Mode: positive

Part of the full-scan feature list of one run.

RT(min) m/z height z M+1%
0.33 594.914 1.6e4 - -
0.33 666.829 1.5e4 - -
0.33 562.802 1.5e4 - -
0.33 106.949 1.4e4 - -
0.33 646.930 1.4e4 - -
0.33 351.991 1.3e4 - -
0.33 430.919 1.3e4 - -
0.33 698.942 1.2e4 - -
0.33 124.922 1.1e4 - -
0.33 471.134 9.7e3 - -
0.33 580.938 8.3e3 - -
0.33 571.933 7.4e3 - -
0.33 336.845 6.8e3 - -
0.33 718.848 6.7e3 - -
0.33 376.976 6.6e3 - -
0.33 355.058 6.0e3 - -
0.33 90.975 4.5e3 - -
0.33 403.149 3.9e3 - -
0.33 387.172 3.4e3 - -
0.34 387.009 1.9e4 - -
0.34 371.034 1.9e4 - -
0.34 179.088 9.4e3 - -
0.34 402.981 7.1e3 - -
0.34 202.071 6.5e3 - -
0.34 165.986 1.9e4 - -
0.34 192.997 1.8e4 - -
0.34 213.074 1.8e4 - -
0.34 196.876 1.7e4 - -
0.34 197.101 1.4e4 - -
0.34 150.012 8.9e3 - -
0.34 212.851 7.7e3 - -
0.34 202.067 7.0e3 - -
0.35 180.903 1.7e4 - -
0.35 164.928 1.2e4 - -
0.35 177.024 9.7e3 - -
0.35 304.020 4.4e3 - -
0.35 189.134 1.4e4 - -
0.35 333.175 7.6e3 - -
0.35 157.108 7.4e3 - -
0.35 185.959 7.0e3 - -
0.35 155.042 6.4e3 - -
0.35 162.954 6.1e3 - -
0.35 319.993 5.6e3 - -
0.35 151.047 5.5e3 - -
0.35 348.964 5.2e3 - -
0.35 337.175 5.1e3 - -
0.35 174.111 5.0e3 - -
0.35 137.069 4.4e3 - -
0.35 112.086 3.5e3 - -
0.35 93.043 3.1e3 - -
0.36 305.002 1.5e4 - -
0.36 169.985 1.2e4 - -
0.36 282.033 1.1e4 - -
0.36 326.013 9.6e3 - -
0.36 124.998 7.3e3 - -
0.36 192.024 6.9e3 - -
0.36 341.990 6.0e3 - -
0.36 441.885 5.2e3 - -
0.36 424.960 4.3e3 - -
0.36 298.010 4.1e3 - -
0.36 466.087 3.9e3 - -
0.36 461.948 3.5e3 - -
0.36 581.916 3.2e3 - -
0.36 488.065 3.1e3 - -
0.36 560.905 3.1e3 - -
0.36 457.858 3.1e3 - -
0.36 241.032 2.0e4 - -
0.36 84.043 1.9e4 - -
0.36 298.994 1.5e4 - -
0.36 320.974 1.5e4 - -
0.36 235.021 8.6e3 - -
0.36 440.935 5.9e3 - -
0.36 398.840 4.9e3 - -
0.36 366.074 4.8e3 - -
0.36 221.187 4.8e3 - -
0.36 115.084 4.8e3 - -
0.37 276.157 1.3e4 - -
0.37 365.108 1.0e4 - -
0.37 261.038 6.5e3 - -
0.37 381.081 5.6e3 - -
0.37 80.972 4.0e3 - -
0.37 97.027 3.8e3 - -
0.37 376.961 3.6e3 - -
0.37 430.231 3.3e3 - -
0.37 298.138 3.3e3 - -
0.37 283.985 3.3e3 - -
0.37 730.244 1.6e4 1 26
0.37 114.065 1.3e4 - -
0.37 112.998 9.2e3 - -
0.37 257.003 8.2e3 - -
0.37 332.990 6.9e3 - -
0.37 120.101 6.4e3 - -
0.37 746.219 5.8e3 1 30
0.37 414.976 5.1e3 - -
0.37 430.968 4.4e3 - -
0.37 414.814 3.6e3 - -
0.37 345.106 3.4e3 - -
0.37 452.948 3.3e3 - -
0.38 348.070 1.9e4 - -
0.38 292.104 1.5e4 - -
0.38 146.116 1.3e4 - -
0.38 370.055 1.0e4 - -
0.38 354.077 7.0e3 - -
0.38 192.123 6.8e3 - -
0.38 310.115 5.8e3 - -
0.38 138.054 5.8e3 - -
0.38 154.057 3.1e3 - -
0.38 244.078 2.0e4 - -
0.38 228.978 1.1e4 - -
0.38 70.063 5.5e3 - -
0.38 251.993 4.1e3 - -
0.38 177.005 4.0e3 - -
0.38 543.136 3.4e3 - -
0.38 317.193 3.3e3 - -
0.39 705.193 1.5e4 1 25
0.39 555.219 5.4e3 - -
0.39 393.037 3.5e3 - -
0.39 362.186 3.1e3 - -
0.40 361.188 2.0e4 - -
0.40 371.059 1.9e4 1 17
0.40 360.225 1.4e4 - -
0.40 112.048 1.3e4 - -
0.40 346.043 1.1e4 - -
0.40 101.058 8.1e3 - -
0.40 194.047 7.8e3 - -
0.40 324.059 7.6e3 - -
0.40 547.289 7.4e3 - -
0.40 150.075 6.5e3 - -
0.40 362.013 6.2e3 - -
0.40 314.087 5.7e3 - -
0.40 341.045 4.1e3 - -
0.40 325.055 3.4e3 - -
0.40 146.026 1.0e4 - -
0.40 267.059 8.8e3 - -
0.40 189.121 7.0e3 - -
0.40 273.004 6.7e3 - -
0.40 275.933 4.5e3 - -
0.40 221.032 3.8e3 - -
0.40 142.120 3.4e3 - -
0.41 247.141 1.1e4 - -
0.41 174.148 6.9e3 - -
0.41 223.965 3.5e3 - -
0.41 205.099 1.4e4 - -
0.41 316.996 1.1e4 - -
0.41 176.122 9.0e3 1 10
0.41 131.929 3.4e3 - -
0.41 178.992 3.1e3 - -
0.42 104.211 7.8e3 - -
0.42 147.111 7.2e3 - -
0.42 161.979 7.1e3 1 15
0.42 262.130 6.5e3 - -
0.42 279.092 5.9e3 - -
0.42 254.011 4.6e3 - -
0.42 270.955 1.1e4 - -
0.42 170.037 3.2e3 - -
0.43 193.930 6.9e3 - -
0.43 292.935 3.2e3 - -
0.43 136.929 2.1e4 - -
0.43 130.085 2.1e4 - -
0.43 179.990 3.5e3 - -
0.43 185.115 3.1e3 - -
0.44 130.525 5.2e3 - -
0.45 236.073 1.5e4 - -
0.45 223.962 4.1e3 - -
0.46 195.968 1.6e4 - -
0.47 270.952 1.2e4 - -
0.47 177.019 3.1e3 - -
0.47 172.975 8.6e3 - -
0.47 353.042 6.2e3 - -
0.48 307.000 8.5e3 - -
0.48 218.983 1.2e4 - -
0.48 232.013 6.4e3 - -
0.48 154.988 3.4e3 - -
0.49 139.531 4.4e3 - -
0.49 112.006 3.5e3 - -
0.49 139.988 3.1e3 - -
0.49 157.023 3.1e3 - -
0.50 123.039 4.1e3 - -
0.51 128.949 1.3e4 - -
0.51 159.968 4.8e3 - -
0.52 154.991 3.8e3 - -
0.52 160.985 3.3e3 - -
0.52 141.001 2.0e4 - -
0.52 77.038 1.9e4 - -
0.52 194.154 1.6e4 - -
0.52 131.085 1.5e4 - -
0.52 88.021 1.2e4 - -
0.52 273.955 1.2e4 - -
0.52 280.095 8.1e3 - -
0.52 375.215 3.3e3 - -
0.53 202.038 1.7e4 - -
0.53 254.004 4.2e3 - -
0.53 207.985 3.9e3 - -
0.54 361.186 1.7e4 - -
0.54 181.009 9.4e3 - -
0.54 269.072 9.4e3 - -
0.54 331.042 8.2e3 - -
0.54 211.105 5.5e3 - -
0.54 105.512 4.5e3 - -
0.54 398.928 4.3e3 - -
0.54 96.507 3.9e3 - -
0.54 434.120 3.4e3 - -
0.54 227.084 3.2e3 - -
0.54 259.134 2.1e4 - -
0.54 192.007 2.0e4 - -
0.54 210.018 1.7e4 - -
0.54 189.123 1.5e4 - -
0.54 390.985 1.4e4 - -
0.54 150.980 1.1e4 - -
0.54 186.110 8.0e3 - -
0.54 96.007 6.9e3 - -
0.54 431.042 6.8e3 - -
0.54 146.026 6.2e3 - -
0.54 283.034 5.0e3 - -
0.54 121.010 3.6e3 - -
0.54 177.546 3.4e3 - -
0.54 126.091 3.0e3 - -
0.55 112.050 2.2e4 - -
0.55 262.129 2.0e4 - -
0.55 324.059 1.4e4 - -
0.55 517.260 1.0e4 - -
0.55 174.148 7.5e3 - -
0.55 346.036 6.2e3 - -
0.55 446.990 6.1e3 - -
0.55 280.136 4.6e3 - -
0.55 362.011 4.1e3 - -
0.55 309.048 1.5e4 - -
0.55 304.957 6.9e3 - -
0.55 266.020 6.3e3 - -
0.55 316.990 6.2e3 - -
0.55 264.035 4.2e3 - -
0.56 226.961 2.1e4 - -
0.56 110.974 2.1e4 - -
0.56 170.012 2.0e4 - -
0.56 252.988 2.0e4 - -
0.56 375.008 1.5e4 - -
0.56 136.023 1.4e4 - -
0.56 315.023 9.5e3 - -
0.56 343.018 7.6e3 - -
0.56 173.011 7.1e3 - -
0.56 387.044 7.0e3 - -
0.56 248.062 6.5e3 - -
0.56 154.035 5.8e3 - -
0.56 139.017 4.9e3 - -
0.56 260.043 4.6e3 - -
0.56 294.012 3.8e3 - -
0.56 185.028 3.7e3 - -
0.56 432.938 3.4e3 - -
0.56 293.070 3.2e3 - -
0.56 161.011 3.2e3 - -
0.56 180.543 3.0e3 - -
0.56 188.021 2.2e4 - -
0.56 346.996 1.4e4 - -
0.56 424.990 6.3e3 - -
0.56 393.007 6.3e3 - -
0.56 206.032 4.7e3 - -
0.56 158.503 4.3e3 - -
0.56 502.990 3.6e3 - -
0.56 172.042 3.5e3 - -
0.56 174.003 3.4e3 - -
0.57 300.023 3.7e3 - -
0.57 167.510 3.7e3 - -
0.57 377.025 3.6e3 - -
0.57 302.969 7.5e3 1 14
0.57 96.043 5.5e3 - -
0.57 354.943 3.2e3 - -
0.58 234.012 1.1e4 - -
0.58 337.054 8.4e3 - -
0.58 135.028 7.9e3 - -
0.58 360.222 5.4e3 - -
0.59 265.023 2.0e4 - -
0.59 461.269 9.6e3 1 24
0.59 87.025 5.8e3 - -
0.59 102.053 3.4e3 - -
0.59 422.016 3.1e3 - -
0.59 324.043 1.8e4 - -
0.60 409.003 1.0e4 - -
0.60 120.018 6.0e3 - -
0.60 247.138 1.9e4 - -
0.60 193.002 1.9e4 - -
0.60 272.967 1.7e4 - -
0.60 205.019 1.7e4 1 24
0.60 357.037 1.5e4 1 24
0.60 374.025 1.1e4 - -
0.60 295.064 1.1e4 - -
0.60 311.030 8.0e3 1 20
0.60 156.019 6.2e3 - -
0.60 239.009 4.9e3 - -
0.60 216.017 3.9e3 - -
0.60 94.039 3.4e3 - -
0.60 88.000 3.3e3 - -
0.61 117.518 8.0e3 - -
0.61 108.513 6.3e3 - -
0.61 248.146 4.1e3 - -
0.62 258.943 5.3e3 - -
0.62 139.985 4.3e3 - -
0.62 206.138 3.9e3 - -
0.63 166.071 9.7e3 - -
0.63 134.116 7.9e3 - -
0.63 154.990 4.8e3 - -
0.63 273.955 3.5e3 - -
0.64 110.008 2.1e4 - -
0.64 128.950 1.7e4 - -
0.64 229.152 5.7e3 - -
0.64 218.977 4.3e3 - -
0.64 165.045 4.2e3 - -
0.64 255.945 3.6e3 - -
0.64 185.023 3.3e3 - -
0.64 293.121 3.1e3 - -
0.64 182.012 3.1e3 - -
0.65 151.034 3.3e3 - -
0.65 191.021 9.7e3 - -
0.67 320.944 4.6e3 - -
0.68 158.153 1.1e4 - -
0.68 293.018 5.9e3 - -
0.68 262.044 5.5e3 - -
0.68 257.059 4.9e3 - -
0.68 268.033 3.2e3 - -
0.68 172.014 1.7e4 2 14
0.68 250.025 1.2e4 - -
0.68 510.008 1.2e4 1 19
0.68 288.962 1.2e4 - -
0.68 366.034 1.1e4 1 19
0.68 255.006 1.1e4 - -
0.68 181.021 1.0e4 - -
0.68 221.014 9.8e3 - -
0.68 278.020 9.1e3 - -
0.68 361.030 8.5e3 - -
0.68 167.996 7.2e3 - -
0.68 296.028 6.8e3 - -
0.68 237.995 6.1e3 - -
0.68 338.038 6.0e3 - -
0.68 209.020 5.9e3 - -
0.68 116.511 5.7e3 - -
0.68 418.002 5.3e3 - -
0.68 487.017 5.1e3 - -
0.68 253.985 5.1e3 - -
0.68 389.027 5.0e3 - -
0.68 229.973 5.0e3 - -
0.68 327.042 4.7e3 1 23
0.68 252.965 4.6e3 - -
0.68 270.027 4.0e3 - -
0.68 494.036 3.8e3 - -
0.68 121.990 3.8e3 - -
0.68 426.973 3.7e3 - -
0.68 239.050 3.7e3 - -
0.68 403.982 3.6e3 - -
0.68 134.520 3.4e3 - -
0.68 336.000 3.1e3 - -
0.68 325.007 3.1e3 2 22
0.68 163.016 3.0e3 - -
0.69 232.013 1.7e4 - -
0.69 273.038 9.5e3 - -
0.69 297.040 6.8e3 - -
0.69 269.529 5.9e3 - -
0.69 135.028 5.6e3 - -
0.69 472.063 5.0e3 - -
0.69 449.071 4.9e3 1 37
0.69 349.069 4.7e3 - -
0.69 455.947 4.6e3 - -
0.69 91.017 3.6e3 - -
0.70 125.515 8.5e3 - -
0.70 227.032 6.5e3 - -
0.70 84.043 6.0e3 - -
0.70 257.063 5.2e3 - -
0.70 198.024 5.1e3 - -
0.70 306.996 4.4e3 - -
0.70 280.050 3.0e3 - -
0.70 200.020 3.2e3 - -
0.71 248.149 1.8e4 - -
0.72 174.990 5.5e3 - -
0.74 112.977 3.4e3 - -
0.74 184.001 3.6e3 - -
0.75 79.017 5.6e3 - -
0.75 126.989 3.2e3 - -
0.75 156.041 5.8e3 - -
0.75 241.979 3.4e3 - -
0.76 102.090 4.0e3 - -
0.76 265.023 3.4e3 - -
0.77 160.985 8.9e3 - -
0.77 255.942 5.0e3 - -
0.77 273.951 6.4e3 - -
0.77 185.559 3.2e3 - -
0.77 241.976 3.1e3 - -
0.78 139.985 4.6e3 - -
0.79 243.995 4.5e3 - -
0.79 185.022 4.2e3 - -
0.79 290.944 4.0e3 - -
0.79 187.055 3.9e3 - -
0.79 257.972 3.7e3 - -
0.79 188.036 1.2e4 - -
0.79 218.151 5.7e3 - -
0.79 218.977 4.1e3 - -
0.80 130.015 3.4e3 - -
0.81 141.001 7.3e3 - -
0.81 318.165 3.1e3 - -
0.82 347.037 4.6e3 - -
0.82 181.026 4.6e3 - -
0.83 203.006 1.1e4 - -
0.83 264.048 3.7e3 - -
